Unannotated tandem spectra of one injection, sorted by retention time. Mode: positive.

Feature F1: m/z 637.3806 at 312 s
563.336 ... 1, 579.332 ... 1, 635.334 ... 1, 637.376 ... 100

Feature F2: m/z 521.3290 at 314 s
331.210 ... 1, 463.289 ... 1, 521.329 ... 100

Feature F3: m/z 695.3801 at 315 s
347.167 ... 1, 553.320 ... 1, 597.310 ... 1, 623.361 ... 18, 624.364 ... 2, 639.394 ... 1, 651.349 ... 1, 695.382 ... 100

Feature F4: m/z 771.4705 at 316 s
713.435 ... 1, 771.470 ... 100

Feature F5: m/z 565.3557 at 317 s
565.356 ... 100

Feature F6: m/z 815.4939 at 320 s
813.482 ... 1, 815.497 ... 100

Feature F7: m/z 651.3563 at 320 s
649.368 ... 5, 651.355 ... 100

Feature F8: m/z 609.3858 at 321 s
607.326 ... 32, 609.382 ... 100

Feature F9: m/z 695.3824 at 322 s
693.366 ... 13, 695.382 ... 100

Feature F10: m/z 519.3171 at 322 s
123.080 ... 1, 519.314 ... 100

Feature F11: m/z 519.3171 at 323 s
445.276 ... 1, 519.314 ... 100

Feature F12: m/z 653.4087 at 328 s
653.407 ... 100

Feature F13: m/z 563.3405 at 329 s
123.080 ... 1, 133.086 ... 1, 156.102 ... 1, 563.341 ... 100

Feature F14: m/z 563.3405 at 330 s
563.340 ... 100

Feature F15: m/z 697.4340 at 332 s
679.438 ... 1, 695.410 ... 1, 697.435 ... 100

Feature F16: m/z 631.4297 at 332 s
323.205 ... 45, 349.184 ... 40, 522.282 ... 59, 523.282 ... 48, 585.261 ... 68, 585.422 ... 56, 586.256 ... 46, 587.260 ... 55, 611.241 ... 73, 611.350 ... 100, 612.292 ... 61, 613.234 ... 70, 613.313 ... 78, 629.343 ... 94

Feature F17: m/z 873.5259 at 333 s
58.052 ... 2, 94.944 ... 2, 133.086 ... 3, 191.972 ... 2, 288.899 ... 2, 299.781 ... 2, 349.405 ... 3, 375.937 ... 2, 376.680 ... 2, 409.193 ... 2, 479.190 ... 2, 661.708 ... 2, 871.489 ... 62, 873.534 ... 100

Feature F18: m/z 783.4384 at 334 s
641.372 ... 4, 695.382 ... 5, 711.413 ... 16, 739.408 ... 5, 781.417 ... 7, 783.435 ... 100

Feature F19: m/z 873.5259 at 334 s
783.432 ... 1, 799.466 ... 7, 800.468 ... 2, 815.499 ... 1, 827.456 ... 2, 828.457 ... 1, 871.487 ... 46, 873.529 ... 100

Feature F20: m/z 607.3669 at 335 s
89.060 ... 1, 123.080 ... 1, 124.086 ... 1, 133.086 ... 1, 167.093 ... 1, 551.198 ... 1, 605.347 ... 1, 607.367 ... 100

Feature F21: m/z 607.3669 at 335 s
607.367 ... 100

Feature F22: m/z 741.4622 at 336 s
741.460 ... 100

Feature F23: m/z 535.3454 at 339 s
477.304 ... 1, 500.375 ... 1, 518.384 ... 1, 535.346 ... 100

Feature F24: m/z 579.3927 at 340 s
198.149 ... 3, 230.190 ... 2, 308.222 ... 2, 443.327 ... 6, 461.337 ... 18, 462.341 ... 2, 520.318 ... 3, 521.331 ... 3, 525.367 ... 2, 543.378 ... 8, 561.390 ... 100, 562.393 ... 27, 563.396 ... 3

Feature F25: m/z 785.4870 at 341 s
785.487 ... 100

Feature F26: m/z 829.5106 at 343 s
755.440 ... 1, 827.477 ... 2, 829.512 ... 100

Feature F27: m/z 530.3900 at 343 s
220.090 ... 9, 265.111 ... 25, 266.113 ... 18, 267.107 ... 9, 303.141 ... 9, 467.235 ... 9, 471.249 ... 9, 472.211 ... 17, 485.252 ... 9, 497.215 ... 8, 510.262 ... 38, 511.231 ... 25, 513.363 ... 100, 528.283 ... 10

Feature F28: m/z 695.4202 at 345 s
621.389 ... 1, 675.430 ... 1, 693.434 ... 1, 695.419 ... 100

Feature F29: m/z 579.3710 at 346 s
579.371 ... 100

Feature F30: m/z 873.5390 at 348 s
873.538 ... 100

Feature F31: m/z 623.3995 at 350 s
623.398 ... 100

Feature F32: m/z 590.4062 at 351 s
78.996 ... 3, 95.958 ... 2, 119.976 ... 2, 184.072 ... 5, 367.737 ... 3, 415.910 ... 2, 496.198 ... 3, 497.416 ... 2, 540.369 ... 6, 558.379 ... 100, 559.377 ... 14, 571.254 ... 3, 588.305 ... 18, 590.411 ... 73

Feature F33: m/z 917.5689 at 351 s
917.565 ... 100

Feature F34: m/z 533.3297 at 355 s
171.077 ... 1, 533.330 ... 100

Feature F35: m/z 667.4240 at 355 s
667.423 ... 100

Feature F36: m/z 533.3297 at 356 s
459.292 ... 1, 498.357 ... 1, 516.369 ... 1, 533.329 ... 100

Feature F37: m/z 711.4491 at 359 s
711.449 ... 100

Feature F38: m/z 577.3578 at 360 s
123.081 ... 1, 577.356 ... 100

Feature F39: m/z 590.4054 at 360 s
113.060 ... 3, 161.095 ... 2, 184.073 ... 4, 490.316 ... 5, 538.733 ... 2, 540.367 ... 10, 557.256 ... 2, 558.379 ... 100, 559.377 ... 5, 571.264 ... 3, 588.320 ... 19, 590.412 ... 57

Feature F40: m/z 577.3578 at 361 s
387.235 ... 1, 503.321 ... 1, 577.355 ... 100

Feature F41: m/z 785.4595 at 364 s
65.090 ... 2, 287.139 ... 2, 306.338 ... 2, 497.027 ... 2, 530.259 ... 2, 571.801 ... 2, 638.706 ... 2, 643.550 ... 2, 693.711 ... 2, 725.434 ... 7, 726.438 ... 6, 767.451 ... 2, 783.464 ... 21, 785.458 ... 100

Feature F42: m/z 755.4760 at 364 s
725.439 ... 1, 755.475 ... 100

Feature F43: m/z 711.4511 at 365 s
133.086 ... 1, 156.102 ... 22, 157.105 ... 2, 184.073 ... 1, 256.264 ... 1, 266.176 ... 1, 266.284 ... 4, 267.287 ... 1, 484.304 ... 1, 657.409 ... 2, 658.413 ... 1, 675.422 ... 3, 676.423 ... 1, 711.450 ... 100

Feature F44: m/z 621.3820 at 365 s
123.080 ... 1, 133.086 ... 1, 184.073 ... 1, 200.237 ... 1, 266.283 ... 2, 323.089 ... 1, 621.382 ... 100

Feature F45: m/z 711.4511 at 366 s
657.403 ... 1, 665.411 ... 1, 675.409 ... 3, 693.412 ... 10, 694.423 ... 2, 709.436 ... 3, 711.449 ... 100

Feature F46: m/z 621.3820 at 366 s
547.345 ... 1, 563.345 ... 1, 621.381 ... 100

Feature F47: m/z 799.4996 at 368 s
799.501 ... 100

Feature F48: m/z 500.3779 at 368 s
194.051 ... 12, 250.113 ... 19, 286.088 ... 11, 287.092 ... 12, 288.086 ... 13, 437.230 ... 12, 455.197 ... 12, 455.243 ... 16, 462.120 ... 19, 463.127 ... 22, 481.219 ... 36, 481.269 ... 13, 482.081 ... 11, 483.352 ... 100

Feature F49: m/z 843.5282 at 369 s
841.512 ... 1, 843.527 ... 100

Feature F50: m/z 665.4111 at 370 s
109.065 ... 1, 123.080 ... 1, 135.080 ... 1, 155.106 ... 1, 163.112 ... 1, 181.122 ... 1, 184.073 ... 1, 200.237 ... 1, 212.236 ... 3, 266.284 ... 20, 267.287 ... 4, 282.279 ... 1, 663.348 ... 1, 665.408 ... 100

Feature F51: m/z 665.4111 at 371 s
266.284 ... 1, 665.407 ... 100

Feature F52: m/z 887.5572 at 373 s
887.554 ... 100

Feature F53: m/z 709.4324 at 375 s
707.372 ... 3, 709.434 ... 100

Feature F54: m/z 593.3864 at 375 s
535.348 ... 1, 593.387 ... 100

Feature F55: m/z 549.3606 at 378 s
331.210 ... 1, 389.251 ... 1, 447.291 ... 1, 487.324 ... 1, 491.320 ... 1, 549.360 ... 100

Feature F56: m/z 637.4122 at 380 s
637.413 ... 100

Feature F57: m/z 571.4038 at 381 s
65.999 ... 5, 89.060 ... 12, 91.100 ... 5, 144.189 ... 5, 154.007 ... 6, 298.731 ... 5, 301.201 ... 9, 327.369 ... 7, 362.219 ... 9, 454.257 ... 14, 509.348 ... 9, 535.684 ... 5, 540.371 ... 9, 569.292 ... 100

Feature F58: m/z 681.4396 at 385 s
681.439 ... 100

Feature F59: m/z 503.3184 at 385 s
349.107 ... 1, 503.319 ... 100

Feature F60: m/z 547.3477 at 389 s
547.346 ... 100

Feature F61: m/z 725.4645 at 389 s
725.465 ... 100

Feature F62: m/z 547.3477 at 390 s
387.236 ... 1, 445.279 ... 1, 547.345 ... 100

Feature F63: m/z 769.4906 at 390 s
89.059 ... 1, 109.065 ... 1, 123.080 ... 1, 133.086 ... 1, 162.091 ... 2, 184.074 ... 1, 194.118 ... 1, 238.253 ... 1, 239.128 ... 1, 266.283 ... 1, 282.280 ... 1, 548.285 ... 1, 767.475 ... 1, 769.491 ... 100

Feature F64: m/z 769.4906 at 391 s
769.491 ... 100

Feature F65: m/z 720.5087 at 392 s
221.139 ... 19, 279.180 ... 41, 337.222 ... 26, 491.226 ... 17, 657.391 ... 13, 675.393 ... 21, 683.361 ... 23, 687.328 ... 23, 700.378 ... 21, 701.375 ... 62, 702.342 ... 19, 703.376 ... 12, 703.486 ... 100, 718.415 ... 13

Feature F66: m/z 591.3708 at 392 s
123.080 ... 1, 184.073 ... 1, 591.372 ... 100

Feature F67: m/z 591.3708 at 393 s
591.372 ... 100

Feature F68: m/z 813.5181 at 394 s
89.059 ... 1, 133.086 ... 1, 282.279 ... 1, 813.518 ... 100

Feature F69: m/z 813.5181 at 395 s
813.517 ... 100

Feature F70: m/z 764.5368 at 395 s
283.176 ... 17, 323.206 ... 83, 381.248 ... 24, 439.288 ... 17, 597.345 ... 22, 623.356 ... 18, 683.311 ... 12, 707.380 ... 12, 720.381 ... 12, 732.344 ... 13, 745.384 ... 65, 747.390 ... 23, 747.512 ... 100, 762.437 ... 12

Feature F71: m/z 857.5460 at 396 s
84.066 ... 1, 89.060 ... 1, 123.080 ... 1, 133.086 ... 1, 207.138 ... 1, 282.279 ... 2, 284.294 ... 1, 855.524 ... 1, 857.544 ... 100

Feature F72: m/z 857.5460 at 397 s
857.545 ... 100

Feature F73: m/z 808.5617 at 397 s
309.191 ... 34, 367.232 ... 100, 425.272 ... 17, 670.320 ... 10, 709.436 ... 29, 751.406 ... 23, 762.401 ... 30, 771.395 ... 38, 777.384 ... 16, 788.455 ... 62, 789.361 ... 40, 789.434 ... 24, 791.537 ... 79, 806.449 ... 20

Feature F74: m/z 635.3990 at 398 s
89.060 ... 1, 123.080 ... 1, 133.086 ... 1, 184.073 ... 1, 333.167 ... 1, 617.302 ... 1, 618.311 ... 1, 635.398 ... 100

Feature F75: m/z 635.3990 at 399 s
618.317 ... 1, 635.398 ... 100

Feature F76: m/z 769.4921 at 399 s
649.415 ... 1, 723.454 ... 2, 725.419 ... 1, 749.431 ... 1, 752.345 ... 1, 767.476 ... 17, 769.491 ... 100

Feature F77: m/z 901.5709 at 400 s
89.060 ... 1, 133.086 ... 1, 169.087 ... 1, 282.279 ... 1, 284.295 ... 1, 901.571 ... 100

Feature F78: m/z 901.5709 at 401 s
901.570 ... 100

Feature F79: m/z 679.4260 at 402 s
679.423 ... 100

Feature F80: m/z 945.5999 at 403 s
694.346 ... 1, 945.597 ... 100

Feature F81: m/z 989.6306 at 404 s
989.624 ... 100

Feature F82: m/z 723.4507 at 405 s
649.413 ... 1, 695.427 ... 4, 723.450 ... 100

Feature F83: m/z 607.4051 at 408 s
549.365 ... 1, 607.403 ... 100

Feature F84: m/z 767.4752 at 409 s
123.080 ... 1, 133.086 ... 1, 153.091 ... 2, 184.073 ... 2, 209.154 ... 6, 214.253 ... 4, 238.253 ... 3, 252.268 ... 3, 282.280 ... 1, 284.295 ... 34, 285.298 ... 7, 447.098 ... 1, 765.466 ... 3, 767.476 ... 100

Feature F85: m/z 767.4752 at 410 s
284.296 ... 1, 569.313 ... 1, 693.437 ... 1, 765.460 ... 4, 767.476 ... 100

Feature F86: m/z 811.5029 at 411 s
123.080 ... 1, 133.087 ... 1, 137.096 ... 1, 205.124 ... 1, 209.155 ... 1, 214.253 ... 4, 215.257 ... 1, 238.255 ... 2, 252.270 ... 2, 264.269 ... 1, 284.294 ... 21, 285.298 ... 8, 809.490 ... 3, 811.502 ... 100

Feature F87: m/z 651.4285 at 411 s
593.388 ... 1, 651.428 ... 100

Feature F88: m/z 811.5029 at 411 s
809.482 ... 3, 811.502 ... 100

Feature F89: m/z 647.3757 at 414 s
205.142 ... 10, 368.140 ... 10, 369.141 ... 11, 386.150 ... 11, 387.149 ... 10, 455.179 ... 20, 473.189 ... 21, 541.214 ... 25, 559.223 ... 22, 627.321 ... 46, 628.321 ... 18, 629.344 ... 37, 629.444 ... 100, 630.448 ... 17

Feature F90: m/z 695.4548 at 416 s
156.101 ... 1, 184.073 ... 1, 214.253 ... 2, 250.178 ... 1, 252.268 ... 1, 284.295 ... 1, 286.274 ... 2, 693.447 ... 1, 695.455 ... 100

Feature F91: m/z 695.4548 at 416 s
695.454 ... 100

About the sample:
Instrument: LTQ Orbitrap Elite
Run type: blank
Method: HCD 25 fragmentation
Data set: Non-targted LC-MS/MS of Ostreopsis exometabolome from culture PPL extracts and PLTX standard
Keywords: Ostreopsis, DOM, exometabolome
